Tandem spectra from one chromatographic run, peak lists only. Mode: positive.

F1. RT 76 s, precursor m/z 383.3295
383.3305  100
365.3094  2
301.1434  29
249.1122  9
233.1150  4
231.1016  6
187.1150  1
159.1175  1
157.0980  1
151.0758  1
133.0639  13
131.0840  1
119.0795  1
105.0693  1
59.0597  1

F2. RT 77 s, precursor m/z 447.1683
447.1728  100
429.3235  10
429.2094  5
412.3643  4
391.1021  54
388.2514  30
387.2577  12
384.8392  5
371.1985  2
335.0623  2
335.0546  3
335.0395  21
231.0753  2
219.1038  4
179.0382  2
165.0301  2
161.0343  10
149.0298  3
119.0820  2
88.1138  5

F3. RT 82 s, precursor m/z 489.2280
489.2265  100
472.2733  9
431.1716  3
429.2525  1
416.2148  7
415.2108  2
392.3424  2
338.1817  1
310.1712  3
309.1623  1
250.1151  5
249.1088  6
232.1027  1
231.0961  2
136.0858  1
135.0761  1
134.0650  2
133.0655  5
120.0930  1
119.0836  3
105.0727  1
59.0621  22

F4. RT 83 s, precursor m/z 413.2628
413.2615  100
396.3355  1
396.3046  1
394.9009  1
363.2832  2
354.2753  3
301.1351  2
133.0652  11
119.0832  3
101.1064  1
88.1145  2
86.0337  1
85.0296  6
61.0832  1
60.0868  1
59.0722  1
59.0629  10

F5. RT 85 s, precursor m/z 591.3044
591.3099  100
589.5448  6
574.4030  82
574.2237  7
573.4114  5
547.1466  3
449.1604  6
448.2788  3
336.2637  5
335.2618  7
301.1412  4
292.2305  13
291.2421  4
291.2258  7
248.2037  4
247.2046  10
177.1121  9
166.0912  3
133.0859  7
121.0662  5
89.0616  6
59.0624  6

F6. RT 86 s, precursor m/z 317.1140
317.1136  100
300.2653  4
300.2433  1
300.2250  1
299.2634  2
282.2536  7
264.2381  1
258.2461  1
256.9615  14
240.2337  3
197.0496  2
147.1117  1
117.0568  1
98.9733  3
95.0879  1
59.0628  2

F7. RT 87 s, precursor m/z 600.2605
600.2606  37
583.4418  12
479.1894  5
415.2550  100
371.2316  4
327.2033  3
221.1375  5
177.1118  12
133.0851  19
89.0599  8

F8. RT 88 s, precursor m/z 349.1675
349.1655  100
331.9956  4
331.9535  6
331.2618  3
314.9150  8
313.2691  3
308.1898  8
296.9069  4
289.1579  3
286.8934  5
285.1768  3
267.1627  76
240.2426  4
195.1184  8
59.0608  5

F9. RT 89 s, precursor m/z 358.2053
358.2023  23
341.3242  5
341.2595  16
341.2141  8
341.0944  100
323.2901  5
323.1960  13
317.1808  7
309.2479  5
309.2073  51
291.2298  5
281.2102  14
265.0692  5
256.9652  23
253.1426  13
221.1224  8
197.0795  7
193.1226  6
191.1383  5
191.1024  5
147.1129  5
145.0997  6

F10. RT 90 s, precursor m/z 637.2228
637.2212  100
635.1741  2
619.4401  2
579.2990  3
577.4270  4
577.3820  4
577.3718  6
577.3572  4
577.2999  7
577.2405  7
577.2032  2
577.0625  3
535.1378  3
517.3511  49
349.1603  12
342.1036  2
266.9833  2
59.0619  11

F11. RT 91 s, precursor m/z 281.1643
281.1615  22
207.0915  15
206.0886  6
205.0838  5
151.0283  100
150.0254  79
149.0225  50
121.0269  3

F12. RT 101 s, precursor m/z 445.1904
445.1877  100
389.1266  18
385.2821  2
335.1769  3
333.0663  4
297.1271  1
279.1194  2
279.1068  1
271.2036  2
223.0491  6
215.1454  2
146.0522  1
144.0989  2
86.0320  2
85.0295  7

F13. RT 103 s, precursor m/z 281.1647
281.1688  30
207.0910  20
206.0881  10
205.0911  4
151.0278  100
150.0257  79
149.0219  58
123.0323  3
121.0302  3

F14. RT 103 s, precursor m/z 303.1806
286.2799  6
286.2445  61
286.1952  26
286.1617  26
285.1828  86
285.1677  100
268.2633  6
268.2356  19
254.2342  9
254.2088  24
243.1740  12
236.2101  12
203.0878  38
175.1468  10
133.1116  4
121.0178  57
88.1154  11
88.0843  7
79.0536  13
59.0662  20

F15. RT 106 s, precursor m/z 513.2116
513.2106  62
496.3896  7
457.1494  100
328.2051  10
327.2018  11
250.9855  12
133.0850  4

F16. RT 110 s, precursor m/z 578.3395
578.3365  100
533.2924  5
518.2550  59
475.2042  2
457.2024  64
435.1659  2
321.2093  2
300.2894  4
282.2780  2
102.1286  2
88.1125  18

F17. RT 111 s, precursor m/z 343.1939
343.1913  100
326.2104  2
326.1929  2
325.1791  3
302.1431  43
301.1725  2
301.1371  5
243.1029  1
240.2391  1
163.0744  3
159.0481  1
105.0351  2
84.0798  1
59.0597  2

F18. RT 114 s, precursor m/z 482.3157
482.3148  100
465.3911  1
465.3683  2
465.2229  7
464.3082  17
421.2705  3
341.2919  45
340.2921  6
339.2866  9
331.1462  6
310.3057  1
283.1743  10
237.1609  2
235.1462  7
177.1116  1
133.0858  2

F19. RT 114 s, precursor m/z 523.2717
523.2661  64
521.6972  5
505.3477  58
185.0757  28
184.0724  100
124.9989  5
105.1098  7
104.1077  20
86.0970  4
59.0624  16

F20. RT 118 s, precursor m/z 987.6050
987.6053  100
508.3028  16
480.3087  27
462.3003  4
367.2841  12
339.2881  4

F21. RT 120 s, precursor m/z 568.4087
568.4073  17
510.3543  100
492.3418  6
184.0719  11

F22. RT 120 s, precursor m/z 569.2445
511.3574  100
510.3547  18
493.3485  5
184.0721  9

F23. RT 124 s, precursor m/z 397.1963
397.1972  100
380.2651  2
361.3034  3
296.2069  4
279.1664  4
263.1259  14
207.0986  5
199.1065  2
175.0177  2
135.0788  9
133.0651  6
130.0785  3
119.0842  48
119.0285  5
117.0723  2
107.0834  2
102.0941  2
91.0511  3
85.0310  2
67.0579  2
59.0616  2

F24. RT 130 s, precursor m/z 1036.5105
1036.5121  53
548.3007  53
531.2740  100
506.3613  5
411.1801  3
397.2005  6

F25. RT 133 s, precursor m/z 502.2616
502.2654  100
485.3600  2
459.2684  1
459.2459  2
459.2229  4
443.2507  1
441.2066  26
236.0000  1
161.9613  2
88.1137  1

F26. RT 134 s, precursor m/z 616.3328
599.4224  8
598.3723  4
575.4438  39
575.2590  6
575.2083  6
558.4459  8
557.4550  6
557.1617  6
556.4532  20
556.2850  6
556.2626  14
555.2684  8
498.1562  9
451.2231  4
425.3330  9
417.2664  12
343.1827  6
300.1874  6
229.1447  5
185.0802  3
86.0714  100
59.0602  12

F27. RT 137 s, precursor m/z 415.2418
355.2169  25
313.2043  4
295.1948  100
119.0851  8

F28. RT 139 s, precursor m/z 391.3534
391.3530  27
279.1619  9
261.1467  4
167.0330  17
149.0224  100
59.0622  9

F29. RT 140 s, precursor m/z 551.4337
551.4367  100
534.3221  19
534.2892  71
534.2498  8
491.2650  4
491.1438  7
469.2948  11
435.1585  6
414.2013  9
400.2085  4
310.1352  11
309.1395  10
295.1931  100
280.1240  3
238.1694  5
237.1594  9
236.1428  4
135.0804  4
134.0691  6
120.0878  12
119.0867  24

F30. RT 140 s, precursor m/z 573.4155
573.4156  100
532.1685  1
513.2018  2
513.1467  2
513.1291  1
453.1844  20
317.1802  2
307.1943  1
298.9021  1
295.1888  1
261.0412  3
235.0585  2
217.0475  1

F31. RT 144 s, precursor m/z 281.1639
281.1655  30
207.0892  21
206.0932  4
205.0858  4
151.0273  100
150.0249  90
149.0215  51
123.0303  3
122.0291  3
121.0249  4

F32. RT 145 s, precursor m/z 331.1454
331.1454  100
314.1524  6
314.1385  4
313.1326  4
282.2443  5
281.1086  3
251.1413  6
237.1648  9
236.1513  3
236.1175  9
235.1461  64
230.1077  2
225.0649  6
223.1427  6
220.1249  52
205.1040  7
205.0810  3
150.0237  6
149.0203  5
119.0840  3
98.9838  3
91.0530  6

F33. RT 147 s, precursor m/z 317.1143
317.1144  100
300.2719  1
300.2352  1
282.2528  3
282.2125  3
264.2518  1
258.2634  2
258.1342  2
256.9659  19
214.9626  1
214.9522  1
196.9465  2
128.9541  1
119.0806  3
109.1021  1
98.9784  2
59.0582  1
57.0747  1

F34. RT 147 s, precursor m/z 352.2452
335.3087  7
335.2415  4
317.2852  7
317.2501  16
279.0973  5
149.0254  11
89.0554  4
74.0973  100
59.0604  3

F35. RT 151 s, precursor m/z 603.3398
603.3379  100
558.3113  2
545.3165  1
545.2687  4
543.2404  4
543.1684  3
542.2621  1
542.2278  5
542.1931  1
541.2107  2
483.1925  3
440.3425  2
395.1689  2
325.2138  3
321.2081  36
301.1388  1
184.0750  1
101.1053  2
59.0636  1
59.0593  1

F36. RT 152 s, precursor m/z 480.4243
480.4258  100
463.3706  3
463.2551  3
462.3000  6
445.3876  2
445.3772  3
435.3624  3
420.1496  1
398.2726  1
379.1587  3
371.1022  2
346.2298  2
339.2863  33
308.2985  3
297.0844  4
239.1682  1
239.1458  16
223.0588  1
207.0263  2
167.9961  4
165.0895  2
133.0874  3

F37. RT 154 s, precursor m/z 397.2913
397.2918  100
379.2913  1
378.9423  1
354.3549  6
340.3469  2
337.3164  1
315.2213  3
311.3296  1
311.3105  1
310.3108  1
309.3067  1
296.2067  1
263.1267  7
207.1006  1
201.1347  1
199.1077  1
135.0781  1
133.0640  3
129.0580  1
119.0842  14
91.0553  1
70.0655  2

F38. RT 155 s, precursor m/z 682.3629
682.3638  100
680.1889  1
637.3068  23
581.2437  11
525.1802  2

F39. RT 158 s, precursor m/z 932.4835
932.4843  14
654.3298  53
637.3039  100
581.2424  8

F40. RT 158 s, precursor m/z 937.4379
937.4385  100
659.2872  88
301.1407  38

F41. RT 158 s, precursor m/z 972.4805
972.4789  36
654.3322  38
638.3110  9
637.3050  100
581.2450  13

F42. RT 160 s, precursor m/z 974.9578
974.9562  94
966.4343  6
660.2917  5
659.2862  67
654.3331  25
640.3190  3
639.3115  4
638.3062  12
637.3041  100
581.2480  10

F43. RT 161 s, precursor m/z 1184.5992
1184.5986  61
654.3299  4
637.3019  8
548.2978  15
531.2737  100
397.1997  5

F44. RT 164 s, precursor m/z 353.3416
336.3226  19
336.3026  3
335.2936  8
308.2956  100
270.1378  3
270.1131  3
193.1974  3
75.0997  3
74.0970  9
69.0701  3

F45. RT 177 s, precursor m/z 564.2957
564.3029  39
504.2752  100
461.2308  6
443.2202  51

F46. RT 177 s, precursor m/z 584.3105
584.3128  100
567.3857  5
539.2556  76
526.2751  6
525.8773  5
483.2066  5
483.1842  8
371.2336  3
301.1427  6
253.1253  5
231.0712  3
175.0113  3
159.0784  20

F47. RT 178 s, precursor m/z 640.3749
640.3837  100
623.3026  1
597.3480  1
580.2790  1
580.2280  1
578.1848  2
539.2689  1
539.2515  2
539.2312  1
499.4067  4
499.3719  7
102.1270  12
101.1105  2
88.1147  1

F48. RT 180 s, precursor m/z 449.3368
449.3360  100
431.3977  2
431.3435  3
414.3338  2
171.1495  1
59.0621  37

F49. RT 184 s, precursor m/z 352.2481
352.2508  92
335.2412  5
279.0937  4
157.0931  5
149.0213  3
74.0972  100
59.0605  3

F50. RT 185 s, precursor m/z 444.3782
444.3801  100
427.3857  1
427.3458  3
399.2482  1
395.3227  1
391.3670  1
324.2320  5
323.2267  1
310.2155  3
59.0621  31

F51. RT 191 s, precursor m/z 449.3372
449.3374  79
431.3291  4
407.2657  4
389.2608  32
367.2811  100
315.2266  7
104.9929  11
59.0625  24

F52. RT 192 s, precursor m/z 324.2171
307.1794  5
289.1887  3
289.1623  8
279.1621  83
205.0849  45
149.0212  100

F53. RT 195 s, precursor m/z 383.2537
383.2530  87
341.2324  4
323.2256  100
301.1402  5

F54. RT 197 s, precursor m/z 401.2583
401.2555  16
383.3431  23
383.3278  5
383.2758  19
383.2519  14
366.3410  19
365.3360  7
365.3174  10
364.8742  16
341.3599  63
341.2408  18
341.0826  29
340.3609  7
324.2492  9
323.2264  100
312.2994  44
311.2938  17
178.0214  5
175.1116  6
149.1338  6
95.0840  11
85.0329  8

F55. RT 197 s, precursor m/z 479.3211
479.3273  100
462.2734  4
462.2082  2
461.3932  2
461.3605  1
443.2788  3
419.2263  11
413.2556  1
391.2932  2
383.2537  1
380.2396  1
367.1545  4
339.2121  2
329.2459  1
309.2246  2
309.2026  7
167.9893  1
89.1168  2
88.1130  7
59.0625  18

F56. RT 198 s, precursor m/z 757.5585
757.5543  48
413.2649  100

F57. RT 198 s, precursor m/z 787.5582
787.5686  89
769.6578  3
727.5656  35
727.5331  10
727.4713  22
727.4420  9
727.4127  7
705.4672  6
667.5391  4
667.5024  10
667.4261  8
509.3407  7
509.2608  10
503.2303  3
503.1949  16
443.2607  100
367.2925  6
309.2184  4
184.0703  21

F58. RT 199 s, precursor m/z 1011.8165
1011.8245  82
1008.4824  4
994.5331  4
951.7787  6
951.7168  31
951.6785  4
727.5497  3
727.5366  5
727.5159  3
727.4711  7
727.4360  5
726.4545  6
667.5172  100

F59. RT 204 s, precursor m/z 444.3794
444.3810  100
427.3766  6
427.3061  2
427.2349  1
426.3456  1
409.3606  3
409.3016  1
399.2484  1
395.3470  2
395.3074  1
384.2721  2
384.2542  3
384.0035  1
377.3177  2
363.2957  2
324.2303  14
323.2269  5
310.2145  2
301.1320  1
185.1169  2
166.0833  1
59.0625  25

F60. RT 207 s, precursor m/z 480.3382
480.3424  100
463.3987  4
462.3346  19
462.2512  9
445.3894  1
421.3484  3
406.3077  3
339.2865  12
338.2197  3
338.1911  2
326.3384  6
308.3318  22
267.1735  3
239.1405  2
167.9919  14
165.0859  2
149.0196  2
90.1204  2
90.0931  2
89.1139  15
88.1120  35
59.0630  4

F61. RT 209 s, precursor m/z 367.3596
322.3074  9
280.1008  3
89.1159  35
88.1119  100

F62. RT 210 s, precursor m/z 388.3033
388.3068  75
371.3147  100
371.2285  36
371.1136  5
371.0870  6
353.2996  5
296.3410  12
296.3230  6
259.1941  23
241.1692  5
173.1238  4
155.1767  3
147.0592  10
129.0542  46
111.0443  15
101.0582  8
89.0619  7
88.1100  3
57.0714  7

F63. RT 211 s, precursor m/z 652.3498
652.3474  100
262.1159  1
261.1049  3
88.1115  19

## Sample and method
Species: Mus musculus
Material: sciatic nerve
Time: 24 weeks of age
Treatment: high-fat diet
Strain: C57BL/6
Data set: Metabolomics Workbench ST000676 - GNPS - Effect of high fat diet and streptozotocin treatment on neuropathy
